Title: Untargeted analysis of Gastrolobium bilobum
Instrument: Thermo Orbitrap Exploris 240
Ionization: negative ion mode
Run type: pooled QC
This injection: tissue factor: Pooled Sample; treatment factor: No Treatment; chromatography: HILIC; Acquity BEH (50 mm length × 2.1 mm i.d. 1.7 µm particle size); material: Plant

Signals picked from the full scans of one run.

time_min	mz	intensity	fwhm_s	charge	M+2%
0.20	313.238	5.8e5	2	1	-
0.20	331.188	4.3e5	1	1	-
0.20	500.092	3.0e5	1	1	93
0.20	378.250	2.6e5	1	1	-
0.20	307.195	2.5e5	2	1	-
0.20	303.156	1.7e5	1	-	-
0.20	477.282	1.4e5	1	-	-
0.20	351.220	1.4e5	1	-	-
0.20	382.185	1.1e5	1	-	-
0.20	195.066	1.0e5	1	-	-
0.20	304.169	8.4e4	1	-	-
0.20	284.114	8.3e4	1	-	-
0.20	475.197	7.7e4	2	-	-
0.20	302.198	7.1e4	1	-	-
0.20	458.240	6.8e4	1	-	-
0.20	458.272	6.8e4	1	-	-
0.20	316.177	5.9e4	1	-	-
0.20	183.005	3.4e5	1	-	-
0.20	495.257	2.6e5	1	1	24
0.20	135.971	1.8e5	1	-	-
0.20	435.271	1.1e5	2	-	-
0.20	527.267	9.9e4	1	-	-
0.20	319.188	7.9e4	1	-	-
0.20	321.167	7.6e4	1	-	-
0.20	439.153	7.2e4	1	-	-
0.20	605.210	6.1e4	1	-	-
0.20	372.167	5.6e4	2	-	-
0.20	282.207	5.1e4	1	-	-
0.21	279.095	3.4e5	1	-	-
0.21	216.099	3.4e5	1	-	-
0.21	337.205	2.0e5	1	-	-
0.21	51.031	1.6e5	1	-	-
0.21	239.056	1.5e5	1	-	-
0.21	420.235	1.4e5	1	-	-
0.21	207.078	1.1e5	1	-	-
0.21	393.197	8.6e4	1	-	-
0.21	270.073	7.9e4	1	-	-
0.21	377.070	7.8e4	1	-	-
0.21	319.151	6.7e4	1	-	-
0.21	317.172	6.4e4	1	-	-
0.21	259.155	5.4e4	1	-	-
0.21	415.180	5.1e4	1	-	-
0.21	235.997	5.5e5	1	1	36
0.21	200.020	5.1e5	1	-	-
0.21	117.019	3.5e5	1	-	-
0.21	279.164	3.0e5	1	1	-
0.21	225.113	2.0e5	2	-	-
0.21	478.172	1.5e5	1	-	-
0.21	153.019	1.4e5	1	-	-
0.21	332.022	1.3e5	1	-	-
0.21	72.993	1.1e5	1	-	-
0.21	323.189	9.3e4	1	-	-
0.21	364.010	7.3e4	1	-	-
0.21	288.182	6.8e4	1	-	-
0.21	291.160	6.1e4	2	-	-
0.21	621.346	6.0e4	1	-	-
0.21	223.098	5.3e4	2	-	-
0.21	259.003	3.7e5	1	-	-
0.21	57.976	2.8e5	1	-	-
0.21	254.176	2.7e5	2	1	-
0.21	227.129	2.5e5	2	-	-
0.21	155.874	1.6e5	1	-	-
0.21	345.132	8.3e4	1	-	-
0.21	157.872	7.0e4	1	-	-
0.21	465.320	6.5e4	1	-	-
0.21	312.124	6.1e4	1	-	-
0.21	115.004	5.1e4	2	-	-
0.21	225.017	4.4e5	1	-	-
0.21	299.187	3.7e5	1	1	-
0.21	158.925	3.2e5	1	-	-
0.21	418.220	2.4e5	1	-	-
0.21	449.323	1.7e5	1	-	-
0.21	395.247	1.3e5	1	-	-
0.21	213.113	1.1e5	2	-	-
0.22	472.249	3.4e5	1	1	-
0.22	285.244	2.8e5	1	-	-
0.22	465.302	1.8e5	1	1	-
0.22	381.232	1.2e5	1	-	-
0.22	455.259	1.1e5	1	-	-
0.22	409.253	1.0e5	1	-	-
0.22	136.892	6.0e4	3	-	-
0.22	488.243	5.9e4	1	-	-
0.22	161.914	4.9e4	2	-	-
0.22	290.125	4.9e4	1	-	-
0.22	329.233	5.1e5	1	1	-
0.22	364.161	2.4e5	1	1	-
0.22	211.061	2.2e5	1	-	-
0.22	499.328	1.2e5	1	-	-
0.22	207.919	1.1e5	2	-	-
0.22	367.216	5.7e4	1	-	-
0.22	315.051	5.6e4	1	-	-
0.22	267.160	3.8e5	1	-	-
0.22	270.207	2.3e5	1	1	-
0.22	308.121	1.4e5	1	-	-
0.22	392.229	8.1e4	1	-	-
0.22	254.140	7.2e4	1	-	-
0.22	181.026	6.7e4	1	-	-
0.22	182.009	6.1e4	2	-	-
0.22	497.312	6.0e4	1	-	-
0.22	333.204	5.1e4	1	-	-
0.22	146.966	4.4e5	2	-	-
0.22	366.200	2.1e5	1	-	-
0.22	199.098	2.0e5	1	-	-
0.22	201.150	1.4e5	1	-	-
0.22	159.066	9.7e4	1	-	-
0.22	238.072	9.0e4	1	-	-
0.22	293.176	8.9e4	1	-	-
0.22	390.214	7.0e4	1	-	-
0.22	231.087	5.4e4	2	-	-
0.23	404.193	3.7e5	1	1	-
0.23	256.192	2.3e5	1	-	-
0.23	349.209	2.3e5	1	1	-
0.23	115.015	1.8e5	1	-	-
0.23	343.213	1.8e5	1	-	-
0.23	141.092	1.5e5	1	-	-
0.23	169.834	1.3e5	2	-	-
0.23	474.234	1.1e5	1	-	-
0.23	317.067	9.5e4	1	-	-
0.23	124.984	6.7e4	3	-	-
0.23	285.007	6.5e4	1	-	-
0.23	439.273	5.6e4	1	-	-
0.23	256.155	4.0e5	1	1	-
0.23	171.103	2.4e5	1	-	-
0.23	327.218	2.1e5	2	1	-
0.23	306.120	1.4e5	1	-	-
0.23	287.223	1.4e5	1	-	-
0.23	362.172	1.1e5	1	-	-
0.23	353.200	8.4e4	1	-	-
0.23	363.178	8.1e4	1	-	-
0.23	424.119	7.4e4	1	-	-
0.23	441.122	6.7e4	1	-	-
0.23	213.880	6.6e4	2	-	-
0.23	281.116	6.0e4	1	-	-
0.23	253.145	4.8e5	1	1	-
0.23	297.134	1.7e5	1	-	-
0.23	282.171	1.6e5	1	-	-
0.23	515.213	1.6e5	1	-	-
0.23	417.177	1.3e5	1	-	-
0.23	171.947	6.3e4	3	-	-
0.23	427.161	1.9e5	1	-	-
0.23	395.099	1.8e5	1	-	-
0.23	339.179	1.6e5	1	-	-
0.23	134.895	1.5e5	3	-	-
0.23	231.992	1.3e5	1	-	-
0.23	85.029	7.8e4	1	-	-
0.23	503.250	6.6e4	1	-	-
0.23	137.024	6.3e4	2	-	-
0.24	336.999	6.1e5	1	1	-
0.24	272.935	3.2e5	1	-	-
0.24	383.003	2.8e5	1	-	-
0.24	342.101	2.7e5	1	-	-
0.24	359.099	2.1e5	1	-	-
0.24	99.009	2.0e5	1	-	-
0.24	416.193	1.9e5	1	-	-
0.24	278.153	1.9e5	1	-	-
0.24	403.161	1.7e5	1	-	-
0.24	111.009	1.4e5	1	-	-
0.24	251.127	1.3e5	1	-	-
0.24	263.041	1.2e5	1	-	-
0.24	388.106	1.1e5	1	-	-
0.24	318.939	9.3e4	1	-	-
0.24	613.306	8.1e4	1	-	-
0.24	291.908	7.8e4	1	-	-
0.24	361.150	7.7e4	1	-	-
0.24	501.234	6.0e4	1	-	-
0.24	319.008	6.0e4	1	-	-
0.24	54.754	5.6e4	1	-	-
0.24	359.943	5.5e4	1	-	-
0.24	305.172	4.5e5	1	1	-
0.24	277.145	4.2e5	1	-	-
0.24	310.164	1.9e5	1	-	-
0.24	371.099	1.4e5	1	-	-
0.24	327.181	1.3e5	2	-	-
0.24	167.837	1.2e5	2	-	-
0.24	235.098	8.6e4	1	-	-
0.24	291.036	8.0e4	1	-	-
0.24	171.832	7.8e4	2	-	-
0.24	306.135	7.5e4	1	-	-
0.24	220.055	6.9e4	1	-	-
0.24	153.869	6.6e4	3	-	-
0.24	280.150	6.2e4	1	-	-
0.24	313.165	1.7e5	2	-	-
0.24	159.103	1.5e5	1	-	-
0.24	345.083	1.3e5	1	-	-
0.24	237.111	1.2e5	1	-	-
0.24	253.108	1.0e5	1	-	-
0.24	259.816	8.3e4	3	-	-
0.24	353.216	7.5e4	1	-	-
0.24	385.259	5.9e4	1	-	-
0.24	389.146	5.8e4	1	-	-
0.24	303.160	5.3e4	1	-	-
0.24	146.035	5.2e4	4	-	-
0.24	300.921	5.8e5	1	-	-
0.24	254.176	3.4e5	1	-	-
0.24	499.201	1.0e5	1	-	-
0.24	196.025	6.7e4	1	-	-
0.24	485.185	5.5e4	1	-	-
0.25	126.905	4.6e5	1	-	-
0.25	291.156	3.7e5	1	-	-
0.25	224.803	2.9e5	1	-	-
